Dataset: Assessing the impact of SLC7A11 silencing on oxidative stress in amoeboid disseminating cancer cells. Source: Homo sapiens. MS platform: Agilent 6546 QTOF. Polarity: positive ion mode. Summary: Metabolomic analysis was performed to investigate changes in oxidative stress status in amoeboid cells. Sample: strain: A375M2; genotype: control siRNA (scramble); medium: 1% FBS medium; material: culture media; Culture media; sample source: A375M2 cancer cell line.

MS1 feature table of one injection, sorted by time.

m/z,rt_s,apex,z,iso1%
397.075,676,1.2e4,-,-
1095.268,676,1.1e4,1,65
147.024,676,9.9e3,-,-
1057.293,676,7.6e3,-,-
301.114,676,7.4e3,-,-
163.004,676,6.8e3,-,-
317.091,676,6.5e3,-,-
1013.302,676,6.3e3,-,-
220.040,677,2.8e4,1,19
391.066,677,2.6e4,1,19
199.081,677,2.2e4,-,-
194.061,677,2.0e4,-,-
307.107,677,1.9e4,-,-
157.095,677,9.9e3,-,-
117.064,677,9.6e3,-,-
749.178,677,9.5e3,-,-
329.059,677,9.4e3,-,-
311.156,677,8.9e3,-,-
172.040,677,8.8e3,-,-
115.020,677,7.9e3,-,-
113.106,677,7.8e3,-,-
158.056,677,7.6e3,-,-
185.069,677,7.5e3,-,-
235.071,678,2.2e4,-,-
289.097,678,7.4e3,-,-
144.079,679,4.3e4,-,-
158.081,679,3.4e4,-,-
130.064,679,3.2e4,-,-
143.071,679,3.0e4,-,-
115.052,679,2.6e4,-,-
117.056,679,2.1e4,-,-
978.277,679,1.8e4,-,-
978.350,679,1.8e4,-,-
913.060,679,1.4e4,-,-
913.194,679,1.4e4,-,-
978.136,679,1.3e4,-,-
1053.374,679,1.3e4,-,-
1053.450,679,1.2e4,-,-
199.069,679,1.2e4,-,-
1053.609,679,1.1e4,-,-
913.127,679,1.1e4,-,-
1053.687,679,1.1e4,-,-
978.493,679,1.1e4,-,-
978.064,679,1.0e4,-,-
1053.528,679,9.9e3,-,-
1140.988,679,9.6e3,-,-
1244.904,679,8.8e3,-,-
1053.294,679,7.4e3,-,-
914.460,679,6.3e3,-,-
978.215,680,9.5e3,-,-
1244.995,680,7.2e3,-,-
352.122,692,2.5e4,1,23
158.082,692,2.1e4,-,-
104.048,692,1.3e4,-,-
107.048,692,8.2e3,-,-
263.136,692,7.6e3,-,-
330.141,693,2.8e4,1,27
132.079,693,2.5e4,-,-
103.053,693,2.4e4,-,-
130.063,693,2.3e4,-,-
146.058,693,2.0e4,-,-
144.079,693,1.6e4,-,-
146.094,693,1.5e4,-,-
117.056,693,1.2e4,-,-
126.053,693,1.1e4,-,-
172.073,693,6.3e3,-,-
313.112,693,6.2e3,-,-
785.045,701,8.0e3,-,-
784.888,702,6.4e3,-,-
243.084,703,1.6e4,-,-
828.602,703,7.3e3,-,-
835.487,706,6.8e3,-,-
835.548,706,6.6e3,-,-
211.141,707,6.6e3,-,-
273.086,713,1.2e4,-,-
158.958,716,7.0e3,-,-
117.055,721,3.4e4,-,-
203.114,721,1.7e4,-,-
505.037,721,1.4e4,-,-
105.043,721,1.4e4,-,-
144.078,721,1.3e4,-,-
335.093,722,4.3e4,-,-
172.073,722,3.3e4,-,-
129.068,722,3.2e4,-,-
107.047,722,2.4e4,-,-
217.130,722,1.8e4,-,-
263.135,722,1.8e4,-,-
619.198,722,1.5e4,-,-
192.099,722,1.3e4,-,-
131.047,722,1.1e4,-,-
102.044,722,9.4e3,-,-
105.068,722,8.7e3,-,-
603.226,722,8.7e3,-,-
329.078,722,8.0e3,-,-
331.204,732,7.2e3,-,-
118.918,732,6.9e3,-,-
196.904,735,9.2e3,-,-
399.194,739,1.2e4,-,-
214.915,739,8.7e3,-,-
158.958,739,6.8e3,-,-
663.169,748,3.3e4,1,31
201.065,748,8.8e3,-,-
482.155,749,2.8e4,1,27
307.094,749,1.8e4,-,-
657.224,753,1.4e4,-,-
274.087,753,7.0e3,-,-
307.094,769,1.9e4,-,-
482.155,770,3.2e4,1,21
1069.546,773,2.6e4,-,-
1069.277,773,2.0e4,2,183
950.807,773,2.0e4,-,-
1222.891,773,1.7e4,-,-
1069.927,773,1.6e4,-,-
1225.175,773,1.5e4,-,-
950.930,773,1.4e4,3,89
1072.411,773,1.2e4,-,-
1225.309,773,1.1e4,-,-
1429.688,773,1.0e4,-,-
1429.363,773,1.0e4,2,90
1247.302,773,9.4e3,-,-
1247.319,773,9.2e3,-,-
1227.593,773,9.1e3,-,-
1072.650,773,9.0e3,-,-
1225.479,773,8.4e3,-,-
1247.597,773,8.1e3,-,-
1429.848,773,7.7e3,-,-
1432.039,773,7.4e3,1,80
1429.396,773,7.3e3,-,-
1429.727,773,7.2e3,-,-
1227.446,773,6.8e3,-,-
1432.873,773,6.7e3,-,-
1228.158,773,6.7e3,-,-
1225.763,773,6.6e3,-,-
1222.033,774,4.8e4,1,28
1069.656,774,4.0e4,-,-
1069.530,774,4.0e4,-,-
1069.405,774,3.8e4,2,71
1222.608,774,3.5e4,-,-
1221.890,774,2.5e4,1,61
1222.749,774,2.4e4,-,-
1070.032,774,2.1e4,-,-
1425.372,774,1.9e4,3,164
950.694,774,1.8e4,3,93
1425.566,774,1.7e4,-,-
951.139,774,1.6e4,-,-
1070.158,774,1.5e4,-,-
1072.280,774,1.4e4,-,-
1225.600,774,1.3e4,-,-
1429.529,774,1.3e4,-,-
1221.758,774,1.1e4,-,-
1225.744,774,1.1e4,-,-
1429.198,774,1.1e4,2,117
1069.151,774,9.6e3,-,-
1069.167,774,9.5e3,-,-
1425.205,774,8.9e3,3,295
1223.052,774,8.5e3,-,-
950.583,774,8.5e3,3,234
1227.463,774,8.2e3,1,66
1429.032,774,8.2e3,2,120
1247.466,774,8.2e3,-,-
1074.525,774,7.1e3,-,-
1072.030,774,6.8e3,2,148
954.908,774,6.6e3,-,-
1426.086,774,6.6e3,-,-
1072.776,774,6.5e3,-,-
953.357,774,6.5e3,-,-
1228.176,774,6.5e3,-,-
1454.864,774,6.4e3,2,108
1225.040,774,6.4e3,-,-
291.115,775,3.0e4,-,-
1425.532,775,2.3e4,3,156
1222.769,775,1.5e4,-,-
1221.745,775,1.2e4,-,-
209.113,775,1.1e4,-,-
1225.461,775,1.1e4,-,-
1425.395,775,1.0e4,3,159
1429.217,775,8.6e3,2,144
1429.376,775,8.4e3,3,149
1072.401,775,7.8e3,-,-
230.044,776,3.4e4,-,-
1183.302,776,3.2e4,1,58
114.035,776,2.8e4,-,-
201.066,776,2.8e4,-,-
619.117,776,2.6e4,1,39
158.024,776,1.1e4,-,-
1425.907,776,9.6e3,3,160
126.053,776,7.0e3,-,-
304.091,777,1.4e4,-,-
176.067,777,1.4e4,-,-
220.038,777,1.3e4,-,-
1446.734,777,6.4e3,-,-
217.060,778,1.2e4,-,-
1240.618,778,8.0e3,-,-
1446.548,778,7.7e3,-,-
444.111,778,7.0e3,-,-
212.034,778,6.7e3,-,-
1446.209,778,6.5e3,1,95
1085.287,779,1.0e4,-,-
1240.455,779,8.5e3,-,-
1085.418,779,8.3e3,-,-
